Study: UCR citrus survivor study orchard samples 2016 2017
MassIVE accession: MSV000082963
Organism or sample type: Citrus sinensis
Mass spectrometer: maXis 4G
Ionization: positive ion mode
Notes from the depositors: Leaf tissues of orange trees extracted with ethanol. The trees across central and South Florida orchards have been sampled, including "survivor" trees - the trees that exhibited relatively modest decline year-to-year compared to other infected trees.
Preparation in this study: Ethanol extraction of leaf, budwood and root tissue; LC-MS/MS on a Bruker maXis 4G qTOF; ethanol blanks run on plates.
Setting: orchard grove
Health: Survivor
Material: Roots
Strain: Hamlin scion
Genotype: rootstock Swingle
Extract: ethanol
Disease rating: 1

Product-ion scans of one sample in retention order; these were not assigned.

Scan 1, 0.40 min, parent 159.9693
90.9478[0.16]
97.9667[0.36]
113.9650[0.45]
126.9819[0.08]
131.0699[0.18]
131.9775[0.13]
136.0196[0.17]
141.9559[0.18]
144.0512[0.15]
145.0404[0.21]
148.0186[0.12]
154.9843[0.15]
159.9726[1.00]

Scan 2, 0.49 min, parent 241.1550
144.9904[0.04]
147.0381[0.06]
167.0885[0.08]
175.0403[0.09]
187.0385[0.04]
187.0758[0.05]
194.0213[0.04]
196.0969[0.06]
196.9201[0.05]
197.0582[0.06]
201.0535[0.06]
211.9380[0.03]
219.8775[0.06]
220.9686[0.05]
227.1044[0.04]
241.1539[1.00]

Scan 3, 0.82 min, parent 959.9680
245.9389[0.09]
337.1096[0.13]
340.9294[0.12]
345.2395[0.09]
397.1846[0.09]
417.9495[0.09]
479.1265[0.11]
484.9088[0.10]
519.5785[0.10]
529.0160[0.11]
565.9670[0.10]
592.8431[0.13]
599.4962[0.13]
608.8777[0.15]
633.6794[0.12]
650.8326[0.11]
657.9905[0.09]
695.8344[0.14]
751.6425[0.10]
755.4509[0.09]
787.8759[0.13]
789.9942[0.20]
858.9844[0.11]
881.1277[0.09]
901.9411[0.09]
921.9896[0.65]
958.0010[0.14]
959.9629[1.00]

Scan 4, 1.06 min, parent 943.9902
229.0235[0.11]
335.9606[0.14]
345.2299[0.08]
361.0654[0.09]
373.8333[0.07]
411.1559[0.10]
461.0665[0.10]
519.8854[0.08]
532.8528[0.08]
615.4036[0.08]
639.6523[0.08]
660.6616[0.08]
682.9709[0.09]
731.7100[0.12]
743.8983[0.08]
748.5193[0.10]
753.2041[0.11]
755.9948[0.14]
756.9971[0.06]
771.6373[0.06]
787.4300[0.07]
809.3271[0.07]
838.0359[0.08]
845.9387[0.07]
850.8421[0.10]
932.4597[0.05]
937.4914[0.06]
943.9861[1.00]

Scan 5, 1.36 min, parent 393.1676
85.0273[0.08]
105.1057[0.06]
132.9566[0.08]
143.0344[0.12]
147.0451[0.10]
149.0195[0.06]
171.0639[0.29]
189.0784[0.13]
190.0872[0.11]
195.1344[0.09]
229.1462[0.06]
231.0540[0.06]
232.0522[0.06]
232.0948[0.62]
248.0553[0.06]
257.0381[0.06]
264.1350[0.11]
287.0100[0.06]
301.1254[0.06]
308.1750[0.24]
314.0675[0.07]
332.1146[0.07]
348.1324[0.11]
350.1094[0.06]
367.0802[0.06]
368.9214[0.06]
391.1812[0.07]
393.1644[1.00]

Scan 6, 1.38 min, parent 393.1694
81.0707[0.08]
143.0320[0.11]
147.0440[0.12]
149.1340[0.08]
157.1064[0.08]
159.1183[0.13]
163.0609[0.09]
171.0642[0.33]
176.0706[0.14]
177.1245[0.29]
189.0688[0.15]
196.0665[0.08]
213.1260[0.10]
216.0872[0.11]
230.1400[0.08]
232.0972[1.00]
234.1118[0.51]
241.0852[0.08]
246.0773[0.09]
276.0562[0.09]
297.0468[0.10]
341.1695[0.09]
347.1889[0.08]
348.0724[0.08]
350.1391[0.08]
360.0616[0.09]
377.0859[0.12]
393.1718[0.67]

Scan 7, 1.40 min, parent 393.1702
85.0266[0.15]
97.0292[0.05]
133.0477[0.06]
145.0529[0.05]
147.0430[0.07]
157.0895[0.05]
159.1168[0.05]
175.0648[0.11]
189.0791[0.17]
190.0858[0.30]
194.9879[0.05]
195.1396[0.04]
207.0417[0.05]
213.1507[0.04]
216.0984[0.05]
217.0975[0.04]
224.9658[0.05]
229.0598[0.05]
230.0396[0.05]
232.0977[0.49]
234.1118[1.00]
235.1137[0.24]
284.9042[0.04]
335.0960[0.05]
348.1970[0.04]
349.0103[0.07]
361.1129[0.05]
393.1703[0.40]

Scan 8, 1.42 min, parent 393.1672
101.0778[0.02]
145.0310[0.04]
147.0431[0.07]
147.1227[0.03]
149.0229[0.03]
159.1139[0.04]
162.0937[0.03]
175.0630[0.09]
188.0704[0.03]
188.9951[0.03]
189.0789[0.05]
190.0814[0.08]
195.1390[0.03]
202.9968[0.02]
221.0011[0.03]
232.0967[0.10]
234.0235[0.02]
234.1120[1.00]
235.1153[0.13]
265.0350[0.02]
275.0564[0.02]
291.0327[0.02]
341.2208[0.02]
351.9842[0.02]
372.9992[0.03]
391.1189[0.02]
391.1692[0.03]
393.1687[0.14]

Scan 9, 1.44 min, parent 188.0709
116.0604[0.08]
118.0609[0.16]
128.0548[0.12]
140.0516[0.07]
141.9611[0.05]
144.0832[0.14]
146.0598[0.33]
146.1322[0.04]
147.0659[0.06]
147.9473[0.06]
159.0271[0.06]
159.9672[0.07]
170.0624[0.08]
171.0659[0.05]
181.9511[0.16]
185.0222[0.07]
188.0685[1.00]

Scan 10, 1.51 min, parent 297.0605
79.0527[0.17]
86.0984[0.11]
91.0290[0.07]
95.0523[0.09]
105.0325[1.00]
106.0383[0.24]
112.0358[0.11]
113.0327[0.08]
123.0434[0.09]
124.0499[0.12]
125.0945[0.06]
134.0437[0.19]
145.0493[0.12]
147.0409[0.09]
159.0238[0.08]
161.0103[0.10]
175.0340[0.08]
175.1102[0.09]
180.9966[0.07]
189.0874[0.14]
217.0297[0.09]
222.0935[0.09]
230.0914[0.06]
235.0561[0.09]
254.0131[0.09]
260.0722[0.10]
279.2529[0.09]
295.0718[0.08]

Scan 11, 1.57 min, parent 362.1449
85.0276[0.04]
91.0531[0.01]
132.1026[0.02]
133.1008[0.01]
137.0590[0.18]
162.0779[0.02]
163.1466[0.02]
165.0544[1.00]
166.0582[0.12]
169.1096[0.02]
176.0435[0.02]
177.0117[0.02]
180.0884[0.04]
181.0728[0.02]
189.0466[0.02]
203.0021[0.02]
230.0689[0.01]
246.0047[0.02]
257.0622[0.02]
259.0637[0.01]
274.0643[0.03]
288.0959[0.02]
301.1216[0.01]
342.2220[0.02]
345.9997[0.02]
360.0966[0.02]
360.1561[0.02]
362.1490[0.04]

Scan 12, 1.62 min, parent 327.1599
85.0289[0.30]
92.0572[0.07]
110.0664[0.06]
127.0379[0.17]
129.0669[0.06]
145.0493[0.34]
147.0293[0.08]
163.0569[0.23]
167.0567[0.06]
177.0519[0.09]
179.0391[0.08]
183.0822[0.09]
191.1020[0.06]
214.0357[0.07]
215.0633[0.08]
224.0646[0.08]
234.8659[0.09]
239.0701[0.09]
241.0514[0.18]
268.1144[0.09]
269.0872[0.10]
271.0931[0.30]
272.1172[0.10]
280.1085[0.08]
285.1098[0.28]
297.1104[0.24]
310.0898[0.09]
327.1572[1.00]

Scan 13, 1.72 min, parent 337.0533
83.0449[0.04]
97.0278[0.05]
105.0355[0.05]
111.0442[0.05]
124.9899[0.04]
130.0443[0.07]
133.0340[0.05]
144.9949[0.04]
147.0856[0.05]
161.1228[0.05]
173.0358[0.04]
173.0618[0.07]
175.0366[0.03]
187.0217[0.04]
200.1028[0.05]
279.0446[0.05]
279.0677[0.06]
288.1083[0.05]
290.0639[0.03]
291.1357[0.04]
294.1143[0.04]
330.0853[0.05]
335.0930[0.05]
335.1303[0.06]
337.0572[1.00]

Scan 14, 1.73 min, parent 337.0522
85.0281[0.13]
96.0871[0.10]
110.9662[0.16]
160.0707[0.13]
163.0023[0.08]
165.0501[0.08]
175.0362[0.07]
175.0917[0.09]
182.0035[0.08]
195.0677[0.17]
197.0210[0.09]
197.0937[0.07]
198.8595[0.07]
201.1130[0.10]
207.0638[0.08]
233.0907[0.07]
236.0451[0.08]
243.1158[0.07]
252.9866[0.07]
257.0540[0.08]
258.1210[0.08]
260.1376[0.11]
263.0898[0.08]
280.0661[0.14]
295.9686[0.10]
321.0151[0.08]
335.1575[0.24]
337.0534[1.00]

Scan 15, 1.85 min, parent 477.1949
85.0312[0.01]
105.0192[0.01]
110.0119[0.01]
119.0865[0.01]
131.1081[0.01]
149.1289[0.02]
155.0693[0.10]
157.0466[0.02]
167.0724[0.01]
188.1693[0.01]
199.1521[0.01]
207.0187[0.01]
207.0692[0.01]
229.0882[0.01]
263.1252[0.01]
269.0770[0.01]
315.1382[0.04]
345.1232[0.01]
359.0194[0.01]
387.0856[0.01]
429.0650[0.01]
455.9463[0.01]
457.2302[0.01]
474.1934[0.01]
474.2277[0.01]
475.1430[0.01]
475.1829[0.01]
477.1942[1.00]

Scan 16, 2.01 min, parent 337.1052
131.0844[0.08]
139.0746[0.07]
147.0409[0.06]
158.0130[0.05]
165.0550[0.06]
174.0939[0.06]
177.0050[0.05]
182.9973[0.07]
191.9648[0.07]
197.0818[0.06]
207.0637[0.13]
209.0657[0.08]
217.0267[0.08]
219.1126[0.06]
219.1757[0.08]
226.0898[0.06]
230.1164[0.10]
231.0667[0.12]
242.9945[0.05]
243.0206[0.08]
249.0943[0.08]
262.0444[0.07]
271.1695[0.07]
273.1134[0.07]
275.0597[0.08]
303.0763[0.08]
318.1671[0.07]
337.1048[1.00]

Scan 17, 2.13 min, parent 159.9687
81.0588[0.40]
95.0125[0.44]
115.0561[0.47]
130.0851[0.44]
135.9659[0.37]
141.9610[1.00]
144.0936[0.45]

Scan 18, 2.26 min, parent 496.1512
145.0474[0.03]
149.0161[0.05]
164.0026[0.10]
175.0469[0.02]
185.0944[0.05]
186.1064[0.05]
192.0541[0.17]
193.0660[0.03]
208.0764[0.03]
208.0952[0.04]
214.1197[0.02]
267.0639[0.03]
279.0648[0.02]
393.0522[0.03]
393.0875[0.17]
394.0877[0.05]
409.0825[0.75]
410.0820[0.12]
411.0796[0.03]
422.1142[0.08]
423.1148[0.05]
430.1743[0.02]
436.1269[0.04]
437.1455[0.03]
452.1553[0.04]
466.1625[0.03]
493.0817[0.03]
496.1501[1.00]

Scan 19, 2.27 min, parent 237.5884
101.0267[0.01]
126.0260[0.02]
127.0313[0.26]
128.0347[0.02]
129.0270[0.01]
131.0510[0.02]
143.0288[0.04]
147.0467[0.04]
159.1155[0.02]
175.0394[0.30]
176.0461[0.05]
183.0767[0.02]
186.1052[0.21]
187.0397[0.10]
187.1164[0.01]
201.0603[0.02]
203.0146[0.02]
203.0699[1.00]
204.0739[0.13]
205.0815[0.02]
211.0785[0.02]
212.0832[0.02]
215.0765[0.03]
215.7521[0.01]
230.0957[0.43]
231.0978[0.07]
232.0882[0.02]
236.0875[0.02]

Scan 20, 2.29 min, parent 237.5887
125.0929[0.09]
127.0330[0.54]
128.0337[0.10]
147.0360[0.09]
151.0419[0.07]
155.0617[0.09]
159.0641[0.09]
161.0581[0.07]
167.8665[0.07]
175.0432[0.34]
176.0482[0.09]
184.0518[0.12]
186.1096[0.22]
187.0396[0.17]
187.1176[0.12]
188.0418[0.08]
190.0460[0.09]
191.0642[0.10]
202.0936[0.08]
203.0696[1.00]
204.0708[0.14]
207.0862[0.10]
213.0357[0.08]
214.9252[0.08]
230.0626[0.09]
230.0964[0.46]
231.0987[0.08]
233.0894[0.08]

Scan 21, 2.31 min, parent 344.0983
96.0519[0.03]
106.0646[0.06]
107.0520[0.05]
125.0591[0.03]
132.0463[0.07]
134.0592[1.00]
135.0625[0.11]
136.0580[0.04]
137.0575[0.05]
145.0420[0.04]
152.0683[0.03]
158.9984[0.04]
160.0499[0.03]
163.0732[0.09]
166.0126[0.06]
176.0768[0.05]
181.0482[0.08]
182.0517[0.06]
203.0605[0.05]
207.0668[0.07]
209.0472[0.05]
229.0793[0.03]
253.1098[0.04]
269.0096[0.03]
308.0697[0.05]
312.9204[0.04]
323.0419[0.04]
344.0956[0.21]

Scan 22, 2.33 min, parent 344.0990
105.0384[0.12]
112.9911[0.08]
119.0469[0.06]
134.0609[1.00]
136.0510[0.06]
137.0576[0.08]
143.0657[0.06]
154.0389[0.07]
161.0946[0.07]
167.0746[0.05]
181.0401[0.07]
207.0638[0.09]
208.0416[0.05]
223.1009[0.05]
230.1570[0.07]
231.1003[0.05]
253.0735[0.08]
255.0556[0.05]
259.0885[0.07]
265.1484[0.08]
279.0850[0.06]
281.0753[0.07]
296.0944[0.06]
297.0465[0.05]
301.0844[0.07]
325.0830[0.09]
333.0197[0.08]
344.1006[0.17]

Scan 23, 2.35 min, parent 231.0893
123.0754[0.30]
127.0392[0.39]
152.9709[0.59]
152.9855[0.72]
154.0750[0.35]
154.1302[0.65]
158.9753[0.61]
159.0438[1.00]
160.0651[0.72]
174.0964[0.35]
175.0368[0.80]
178.0699[0.76]
183.0665[0.41]
187.0745[0.43]
191.0130[0.39]
202.0071[0.41]
202.0484[0.61]
204.9812[0.39]
208.0584[0.54]
209.0966[0.43]
212.0797[0.48]
212.1689[0.37]
213.0876[0.57]
214.0577[0.78]
215.0654[0.87]
219.1077[0.59]
222.8137[0.54]
228.0422[0.46]

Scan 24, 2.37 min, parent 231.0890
108.0526[0.30]
116.0484[0.50]
119.0840[0.50]
127.8548[0.50]
132.9580[0.54]
133.1087[0.63]
138.1437[1.00]
155.0622[0.52]
155.0876[0.39]
162.9683[0.39]
172.0923[0.46]
175.9670[0.50]
176.0488[0.43]
177.9961[0.43]
184.1198[0.30]
185.0480[0.41]
186.0588[0.26]
189.0454[0.41]
198.9368[0.30]
200.0629[0.76]
209.0180[0.46]
212.0758[0.44]
214.0479[0.57]
215.0426[0.50]
215.0967[0.33]
224.0759[0.63]
226.0807[0.54]
229.2763[0.30]

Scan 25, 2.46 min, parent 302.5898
98.9729[0.29]
100.0476[0.17]
105.0063[0.17]
105.0338[0.88]
145.0535[0.21]
154.0209[0.17]
158.9949[0.35]
170.0314[0.20]
170.9984[0.18]
194.9950[0.20]
200.0424[0.19]
201.0079[0.25]
210.0667[0.24]
219.0191[0.43]
224.1085[0.55]
243.0603[0.19]
253.0541[0.28]
259.0960[0.44]
273.0111[0.21]
278.9538[0.25]
279.0385[1.00]
280.0330[0.27]
280.0654[0.43]
281.0542[0.18]
284.0019[0.18]
285.0952[0.25]
298.0816[0.70]
301.0645[0.18]

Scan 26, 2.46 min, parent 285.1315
117.0679[0.08]
157.1031[0.04]
168.0858[0.05]
197.0544[0.05]
198.0542[0.11]
200.0713[0.08]
210.0542[0.08]
215.0708[0.08]
219.1014[0.05]
224.1131[0.09]
227.0895[0.06]
239.0573[0.08]
248.2502[0.12]
266.0983[0.09]
269.1028[0.07]
285.1307[1.00]

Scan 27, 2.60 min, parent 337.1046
109.0303[0.07]
116.0628[0.08]
122.0630[0.06]
127.0484[0.06]
133.0760[0.04]
135.0565[0.04]
145.0297[0.04]
158.0614[0.14]
159.0603[0.07]
163.0132[0.04]
186.9689[0.04]
200.0132[0.04]
202.0795[0.06]
205.0696[0.07]
219.0134[0.06]
230.0912[0.05]
230.1147[0.05]
235.1226[0.05]
241.0495[0.06]
285.0656[0.05]
295.0685[0.07]
311.1258[0.06]
314.8726[0.05]
318.1118[0.07]
319.1357[0.04]
328.1586[0.07]
330.2975[0.05]
337.1044[1.00]

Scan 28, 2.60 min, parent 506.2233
85.0282[0.05]
97.0306[0.06]
121.0292[0.19]
127.0413[0.10]
161.1288[0.05]
162.1346[0.04]
168.0166[0.04]
188.0712[0.33]
200.0661[0.04]
210.0915[0.15]
212.0706[0.07]
223.0619[0.04]
223.0972[1.00]
224.0979[0.08]
225.1475[0.11]
226.1505[0.04]
242.1172[0.42]
243.1201[0.09]
243.1642[0.04]
245.0775[0.04]
260.1252[0.21]
281.0761[0.04]
295.0929[0.05]
367.1324[0.11]
385.1520[0.31]
425.1437[0.11]
444.9808[0.04]
461.1568[0.04]

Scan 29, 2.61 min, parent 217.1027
81.0345[0.02]
91.0547[0.05]
93.0678[0.04]
103.0553[0.03]
107.0710[0.02]
121.0644[1.00]
122.0677[0.13]
122.8724[0.01]
132.0423[0.02]
134.0597[0.78]
135.0562[0.03]
135.1159[0.02]
138.0899[0.02]
139.1133[0.02]
152.0728[0.03]
154.9276[0.01]
163.1102[0.01]
165.0878[0.02]
171.1210[0.02]
179.0430[0.02]
188.0182[0.02]
188.0692[0.02]
195.0176[0.02]
200.0309[0.02]
204.0558[0.05]
217.1044[0.17]

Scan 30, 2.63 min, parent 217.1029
91.0541[0.04]
95.0882[0.06]
105.9089[0.10]
121.0416[0.07]
121.0643[0.67]
121.8633[0.06]
122.0645[0.07]
122.1004[0.09]
129.0706[0.05]
134.0333[0.05]
134.0605[1.00]
135.0637[0.10]
141.0733[0.06]
145.0610[0.07]
157.0894[0.05]
171.0004[0.04]
171.9887[0.06]
193.0415[0.07]
197.0103[0.03]
209.0912[0.07]

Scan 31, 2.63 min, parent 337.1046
121.1080[0.03]
140.0351[0.06]
158.0615[0.15]
166.0509[0.03]
175.0724[0.04]
179.0673[0.04]
181.0943[0.04]
183.0010[0.07]
183.0630[0.09]
203.0953[0.06]
207.0700[0.07]
223.0245[0.02]
230.1227[0.03]
235.0994[0.03]
237.0203[0.04]
244.1598[0.03]
255.0714[0.04]
263.0493[0.03]
266.0342[0.03]
276.9918[0.03]
279.1422[0.04]
287.0571[0.04]
316.0591[0.05]
318.0766[0.04]
318.1725[0.02]
319.1087[0.05]
335.1005[0.04]
337.1038[1.00]

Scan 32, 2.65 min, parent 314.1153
105.0356[0.12]
130.0356[0.12]
149.0375[0.11]
149.0597[1.00]
150.0645[0.08]
167.0018[0.10]
169.0460[0.15]
171.9916[0.15]
181.0095[0.10]
184.0630[0.15]
193.0695[0.13]
202.9763[0.11]
205.0751[0.28]
207.1025[0.10]
211.0237[0.11]
215.1314[0.09]
223.0416[0.10]
224.0854[0.13]
231.0508[0.09]
233.0829[0.11]
236.0812[0.17]
244.9946[0.10]
267.1395[0.11]
271.1013[0.10]
273.0874[0.14]
278.9828[0.16]
285.1177[0.09]
302.0573[0.09]

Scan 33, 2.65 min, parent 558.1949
149.0611[0.04]
175.0358[0.05]
199.0795[0.04]
203.0735[0.06]
204.0729[0.06]
207.0623[0.06]
211.0765[0.05]
213.0904[0.05]
244.1065[0.04]
245.1263[0.05]
247.0948[0.22]
248.1057[0.05]
255.0474[0.05]
279.0811[0.07]
321.0714[0.04]
327.1537[0.05]
335.0920[0.13]
340.0939[0.04]
369.1258[0.04]
375.1573[0.04]
400.1043[0.05]
466.1865[0.04]
508.1794[0.05]
539.1898[0.04]
541.1613[0.04]
555.1714[0.04]
556.1475[0.07]
558.1948[1.00]

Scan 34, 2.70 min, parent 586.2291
95.0806[0.01]
119.0519[0.01]
147.0459[0.02]
148.0493[0.01]
157.0413[0.01]
174.0917[0.03]
175.0390[0.10]
176.0455[0.02]
200.1068[0.03]
207.0651[0.13]
208.0693[0.02]
218.1179[0.20]
219.1242[0.03]
228.1016[0.01]
229.1077[0.01]
245.0804[0.01]
336.1119[0.01]
336.1431[0.01]
338.1080[0.01]
380.0224[0.01]
380.1709[0.54]
381.1737[0.10]
382.1801[0.02]
420.0858[0.01]
583.2208[0.01]
583.2720[0.01]
584.1993[0.01]
586.2284[1.00]

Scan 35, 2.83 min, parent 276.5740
119.0517[0.10]
124.9918[0.12]
134.0358[0.05]
143.0006[0.13]
147.0459[0.22]
147.1037[0.05]
148.0476[0.07]
161.0124[0.23]
162.0219[0.06]
175.0366[0.49]
176.0452[0.12]
179.0222[0.13]
179.0706[0.09]
183.0133[0.05]
185.0123[0.10]
201.0442[0.10]
203.0232[0.39]
204.0312[0.09]
206.9135[0.06]
207.0651[1.00]
208.0716[0.12]
221.0339[0.20]
222.0467[0.41]
231.0509[0.10]
242.0592[0.08]
256.0630[0.49]
256.2656[0.06]
265.0632[0.27]

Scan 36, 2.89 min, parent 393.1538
136.0753[0.03]
163.0660[0.05]
174.1170[0.04]
175.0381[0.73]
176.0455[0.04]
185.0391[0.04]
187.9465[0.04]
189.0560[0.03]
206.0420[0.04]
207.0661[0.04]
210.0999[0.03]
221.1360[0.04]
231.1026[1.00]
231.8093[0.04]
232.0248[0.04]
232.1040[0.17]
236.0863[0.05]
240.1055[0.05]
243.0900[0.03]
243.9975[0.06]
274.1407[0.04]
279.0536[0.04]
304.9961[0.03]
321.0471[0.04]
329.0049[0.04]
341.0945[0.04]
391.0923[0.12]
393.1559[0.13]

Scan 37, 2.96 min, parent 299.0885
81.0367[0.07]
95.0855[0.05]
98.9778[0.05]
147.0005[0.04]
159.0019[0.06]
175.0376[0.19]
195.1024[0.04]
225.0627[0.05]
231.1032[0.06]
244.0659[0.03]
245.0422[0.03]
251.0808[0.05]
257.1891[0.06]
258.0885[0.05]
262.0096[0.11]
265.1306[0.09]
266.1375[0.03]
279.1141[0.09]
279.2351[0.06]
299.0869[1.00]

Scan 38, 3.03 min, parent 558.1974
76.0386[0.06]
116.0660[0.05]
145.0296[0.05]
147.0407[0.07]
148.0540[0.06]
172.0227[0.05]
175.0382[0.22]
176.0411[0.08]
178.0490[0.05]
183.0713[0.06]
185.0990[0.06]
185.1384[0.05]
190.0864[0.57]
191.1015[0.05]
192.0615[0.06]
207.0641[0.43]
208.0590[0.12]
222.0715[0.05]
269.9980[0.05]
308.7649[0.05]
352.1400[1.00]
353.1433[0.23]
430.1204[0.05]
437.4720[0.05]
502.6540[0.07]
534.1990[0.05]
555.2495[0.07]
558.2027[0.95]

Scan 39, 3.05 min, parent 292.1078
107.0859[0.04]
117.8818[0.07]
133.1054[0.05]
137.0258[0.04]
142.0479[0.04]
157.0776[0.12]
158.0806[0.04]
175.0468[0.05]
189.0541[0.04]
189.0919[0.04]
203.0650[0.04]
205.0408[0.05]
217.0552[0.04]
219.0175[0.04]
221.0462[0.14]
233.1126[0.05]
240.0004[0.04]
244.0069[0.04]
245.0998[0.06]
247.0999[0.06]
251.0678[0.09]
251.2567[0.05]
255.1325[0.04]
268.9578[0.04]
274.1226[0.05]
275.0919[0.06]
278.0968[0.05]
292.1085[1.00]

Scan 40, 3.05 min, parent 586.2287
82.0733[0.11]
93.8993[0.11]
125.0982[0.11]
161.0609[0.10]
169.0996[0.09]
174.0870[0.16]
175.0387[0.13]
176.0670[0.11]
187.1164[0.10]
191.0220[0.09]
200.1051[0.18]
207.0661[0.68]
208.0654[0.15]
210.0904[0.12]
218.1160[0.20]
222.0763[0.15]
265.0092[0.10]
313.1707[0.10]
360.9368[0.10]
380.1725[1.00]
381.1682[0.29]
483.1463[0.11]
503.3329[0.10]
505.5231[0.11]
545.1135[0.11]
583.2685[0.17]
584.7090[0.14]
586.2230[0.30]

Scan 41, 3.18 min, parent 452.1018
101.1007[0.02]
133.1005[0.02]
149.0942[0.03]
161.0676[0.03]
175.0403[0.14]
176.0705[0.03]
177.0783[0.03]
187.0422[0.05]
203.0265[0.03]
203.0701[1.00]
204.0724[0.15]
208.0256[0.04]
213.0529[0.02]
217.0884[0.04]
223.0907[0.02]
229.0838[0.03]
235.1121[0.02]
245.0268[0.04]
245.0811[0.43]
246.0839[0.03]
263.1573[0.02]
273.0660[0.09]
288.0852[0.03]
315.0956[0.02]
369.1895[0.02]
434.0858[0.03]
450.1461[0.06]
452.1045[0.09]

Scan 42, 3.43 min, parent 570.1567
147.0411[0.16]
163.0682[0.17]
177.0327[0.41]
183.0683[0.11]
189.0352[0.12]
192.0731[0.10]
203.0681[0.10]
206.0564[0.10]
213.0980[0.10]
226.0389[0.16]
226.0702[0.15]
245.0879[0.13]
247.1146[0.14]
275.0565[0.16]
306.0762[0.12]
310.1641[0.11]
329.0692[0.10]
345.1115[0.10]
365.1102[0.15]
372.2337[0.11]
404.0959[1.00]
405.1047[0.27]
431.6930[0.11]
454.1768[0.11]
552.1546[0.35]
567.2410[0.10]
567.2675[0.13]
570.1557[0.10]

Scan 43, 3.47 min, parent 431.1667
81.0334[0.05]
133.1033[0.04]
168.0881[0.06]
172.0781[0.06]
181.1299[0.10]
183.1119[1.00]
184.1136[0.09]
185.9596[0.06]
189.0336[0.06]
200.8992[0.05]
202.0457[0.03]
219.0006[0.04]
225.0633[0.05]
242.0339[0.03]
272.0863[0.10]
274.0690[0.65]
278.0887[0.05]
290.1844[0.06]
303.2106[0.07]
351.1408[0.07]
353.0977[0.03]
385.1362[0.04]
386.8866[0.03]
388.1120[0.03]
390.8796[0.05]
417.1091[0.06]
424.9023[0.05]
431.1650[0.13]

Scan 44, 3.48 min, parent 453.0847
131.0535[0.01]
145.0248[0.02]
147.0402[0.02]
151.1167[0.01]
152.0642[0.01]
161.0487[0.02]
175.0374[0.13]
176.0454[0.05]
186.9911[0.01]
187.0396[0.18]
190.0701[0.01]
202.9999[0.01]
203.0705[1.00]
203.1077[0.01]
204.0747[0.15]
208.0824[0.02]
227.0683[0.02]
228.0786[0.01]
245.0058[0.02]
245.0802[0.38]
246.0894[0.04]
247.0809[0.02]
257.1154[0.01]
323.0646[0.01]
356.1513[0.02]
419.1495[0.01]
435.2102[0.01]
453.0882[0.04]

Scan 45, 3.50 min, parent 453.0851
175.0367[0.06]
187.0396[0.13]
203.0709[1.00]
204.0745[0.13]
205.0729[0.01]
217.0814[0.01]
245.0807[0.51]
246.0850[0.06]
288.0869[0.01]
453.0845[0.03]

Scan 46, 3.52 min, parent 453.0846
105.0347[0.02]
160.0877[0.03]
162.0665[0.02]
172.0818[0.02]
175.0395[0.15]
185.1382[0.02]
187.0390[0.15]
188.0417[0.04]
203.0224[0.02]
203.0709[1.00]
204.0782[0.09]
210.1236[0.02]
213.0598[0.02]
218.0835[0.02]
221.1272[0.02]
227.0733[0.02]
245.0809[0.29]
246.0875[0.08]
273.0598[0.04]
288.0860[0.16]
289.0887[0.04]
293.1483[0.02]
409.1867[0.02]
418.2382[0.03]
435.0663[0.02]
450.1411[0.03]
450.1933[0.02]
453.0810[0.04]

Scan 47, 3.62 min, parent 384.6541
133.0664[0.06]
141.9951[0.06]
147.0426[0.09]
151.1264[0.06]
152.1084[0.06]
207.0627[0.09]
215.1087[0.06]
220.0647[0.05]
223.0149[0.06]
239.0615[0.09]
252.0697[0.08]
261.0671[0.06]
279.0078[0.08]
300.1694[0.07]
306.0810[0.07]
327.1622[0.06]
334.1319[0.07]
338.1116[0.06]
347.0806[0.06]
348.1432[0.06]
353.0492[0.06]
362.1495[0.06]
363.1387[0.09]
368.0801[0.08]
370.6630[0.08]
376.1384[0.08]
383.1356[0.08]
384.6566[1.00]

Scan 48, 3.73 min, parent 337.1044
81.0706[0.09]
87.0391[0.12]
119.0850[0.11]
145.1017[0.12]
158.9923[0.09]
167.1053[0.06]
179.0658[0.09]
182.1003[0.07]
198.0553[0.10]
201.9159[0.06]
215.0818[0.11]
215.1056[0.12]
229.0372[0.10]
231.1262[0.10]
249.0278[0.08]
249.0847[0.12]
255.1049[0.12]
268.0966[0.06]
285.1143[0.12]
286.1166[0.12]
291.0853[0.13]
292.1628[0.06]
297.1520[0.09]
299.0895[0.08]
309.0429[0.07]
320.0948[0.12]
327.1591[0.05]
337.1084[1.00]

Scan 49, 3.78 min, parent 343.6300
107.0847[0.34]
163.0780[1.00]
200.0789[0.23]
207.0751[0.45]
210.0950[0.27]
210.1384[0.24]
230.0461[0.37]
237.0943[0.25]
245.0930[0.39]
247.1049[0.30]
250.0986[0.47]
258.0391[0.75]
259.0369[0.41]
259.1035[0.45]
260.0387[0.32]
268.1276[0.37]
270.3263[0.30]
272.0751[0.41]
283.0428[0.33]
283.0942[0.24]
285.0551[0.27]
288.0860[0.94]
289.0872[0.32]
301.0583[0.54]
302.0567[0.32]
316.0788[0.61]
328.0874[0.49]
329.0898[0.76]

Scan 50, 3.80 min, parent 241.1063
103.0529[0.04]
125.8854[0.05]
131.0463[0.06]
136.0777[0.04]
137.0661[0.07]
143.0051[0.04]
165.0538[0.14]
175.0423[0.03]
177.0494[0.05]
178.0571[0.07]
180.0446[0.07]
180.0725[0.04]
181.0821[0.03]
183.0612[0.07]
184.0705[0.10]
185.0689[0.05]
188.0696[0.04]
190.0619[0.04]
192.0793[0.13]
193.0523[0.14]
195.1020[0.04]
201.0649[0.05]
207.8527[0.03]
208.0731[0.06]
211.0579[0.11]
223.1000[0.29]
226.0840[0.09]
241.1091[1.00]

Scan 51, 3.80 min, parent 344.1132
147.0503[0.06]
163.0765[0.10]
171.0574[0.05]
196.1100[0.07]
202.0554[0.06]
207.1042[0.06]
219.0254[0.06]
224.1026[0.11]
229.0836[0.08]
230.0430[0.06]
244.0616[0.05]
256.0928[0.06]
258.0384[0.28]
259.1265[0.07]
266.0834[0.06]
273.0685[0.09]
283.0479[0.09]
286.0048[0.10]
288.0855[0.20]
298.9265[0.06]
300.0563[0.12]
301.0561[0.25]
302.1744[0.08]
316.0848[0.26]
317.0825[0.06]
329.0911[0.16]
330.0895[0.08]
344.1135[1.00]
